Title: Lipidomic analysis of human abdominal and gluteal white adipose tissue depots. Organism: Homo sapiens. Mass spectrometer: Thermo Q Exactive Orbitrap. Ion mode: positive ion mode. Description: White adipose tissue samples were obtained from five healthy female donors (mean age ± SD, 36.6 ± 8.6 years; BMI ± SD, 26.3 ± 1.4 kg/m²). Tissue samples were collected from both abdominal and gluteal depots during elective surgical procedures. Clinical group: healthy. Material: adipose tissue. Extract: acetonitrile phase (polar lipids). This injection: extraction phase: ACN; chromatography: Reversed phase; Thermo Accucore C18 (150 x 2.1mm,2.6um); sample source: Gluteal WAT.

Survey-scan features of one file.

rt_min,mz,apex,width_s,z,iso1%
0.23,688.5225,1.9e4,35,-,-
0.27,287.2223,2.0e4,29,-,-
0.27,368.2651,2.0e4,29,-,-
0.27,672.5276,1.6e4,29,-,-
0.36,362.2544,2.1e4,21,-,-
0.36,303.9394,2.1e4,27,-,-
0.40,358.2597,2.3e4,29,-,-
0.40,252.0507,1.8e4,24,-,-
0.40,463.0817,1.7e4,21,-,-
0.40,311.2951,1.6e4,32,-,-
0.45,494.8303,2.0e4,27,-,-
0.45,308.2075,1.9e4,35,-,-
0.45,284.1700,1.8e4,21,-,-
0.45,318.2282,1.7e4,27,-,-
0.49,432.3331,2.1e4,16,-,-
0.49,411.1198,1.8e4,21,-,-
0.49,340.9320,1.6e4,27,-,-
0.54,656.5838,1.6e4,16,-,-
0.58,448.3393,2.1e4,21,-,-
0.58,502.4117,2.1e4,21,-,-
0.58,590.4278,1.8e4,13,-,-
0.58,484.3452,1.7e4,16,-,-
0.63,443.8331,1.8e4,29,-,-
0.67,592.3740,1.6e4,13,-,-
0.76,330.2280,4.4e5,13,-,-
0.76,257.1370,3.6e5,13,-,-
0.76,258.2067,3.2e5,10,-,-
0.76,513.3413,2.2e5,13,-,-
0.76,469.3152,1.9e5,13,-,-
0.76,310.2231,1.9e5,13,-,-
0.76,271.1901,1.8e5,35,-,-
0.76,294.9392,1.8e5,10,-,-
0.80,352.8978,5.2e5,10,-,-
0.80,362.9266,5.2e5,13,-,-
0.80,420.8858,5.0e5,10,-,-
0.80,488.8738,3.5e5,13,-,-
0.80,286.2017,3.2e5,13,-,-
0.80,429.2364,2.6e5,10,-,-
0.80,611.3912,1.6e5,18,-,-
0.84,498.9018,3.0e5,13,-,-
